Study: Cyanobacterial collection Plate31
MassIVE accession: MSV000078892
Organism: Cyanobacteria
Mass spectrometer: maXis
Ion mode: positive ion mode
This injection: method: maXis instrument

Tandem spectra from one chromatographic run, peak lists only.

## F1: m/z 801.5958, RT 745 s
227.0337 : 100, 799.8620 : 83, 798.8883 : 69, 431.0746 : 61, 621.5248 : 53, 587.9043 : 49, 263.2969 : 48, 507.5458 : 46, 543.6287 : 46, 259.2621 : 45, 426.4585 : 45, 483.7890 : 45, 543.5452 : 45, 648.3276 : 45

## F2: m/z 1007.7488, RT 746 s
227.0396 : 100, 305.2876 : 87, 431.0759 : 69, 306.2951 : 52, 1005.0259 : 50, 1003.1760 : 49, 146.1705 : 48, 805.1677 : 46, 144.1344 : 45, 547.7020 : 44, 581.6610 : 43, 1005.0967 : 43, 175.2122 : 41, 189.0611 : 41

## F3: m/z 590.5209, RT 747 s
587.6836 : 100, 588.7112 : 92, 587.7339 : 78, 388.9966 : 68, 457.0763 : 61, 330.4005 : 60, 539.8072 : 59, 353.0236 : 58, 305.3739 : 57, 267.0486 : 56, 569.3415 : 56, 540.0431 : 55, 243.1469 : 51, 253.9860 : 51

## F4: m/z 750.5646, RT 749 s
711.6438 : 100, 709.6420 : 92, 712.6469 : 41, 706.7706 : 29, 710.6470 : 29, 705.7467 : 25, 159.0216 : 22, 327.1938 : 21, 579.5658 : 21, 747.8019 : 14, 695.6470 : 14, 713.6605 : 14, 580.0336 : 12, 581.5544 : 12

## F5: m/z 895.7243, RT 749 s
540.4399 : 100, 227.0358 : 81, 539.4357 : 56, 893.9944 : 51, 893.9042 : 47, 435.3508 : 30, 892.7318 : 29, 617.4367 : 29, 243.2488 : 28, 51.0412 : 27, 146.1668 : 26, 431.0557 : 24, 590.7125 : 24, 694.7344 : 24

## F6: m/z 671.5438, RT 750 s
389.4224 : 100, 390.4315 : 58, 603.7435 : 49, 602.7316 : 37, 604.7487 : 31, 222.2366 : 24, 602.8237 : 23, 395.3898 : 22, 199.2462 : 22, 376.4568 : 22, 582.8517 : 21, 586.7122 : 21, 135.1047 : 20, 175.1290 : 19

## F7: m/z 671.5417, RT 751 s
389.3512 : 100, 602.6193 : 70, 669.6024 : 46, 390.3577 : 40, 283.3121 : 38, 603.5983 : 35, 668.8037 : 34, 606.6597 : 33, 669.6865 : 33, 468.9964 : 31, 384.4625 : 30, 197.0766 : 30, 58.0797 : 29, 362.3305 : 29
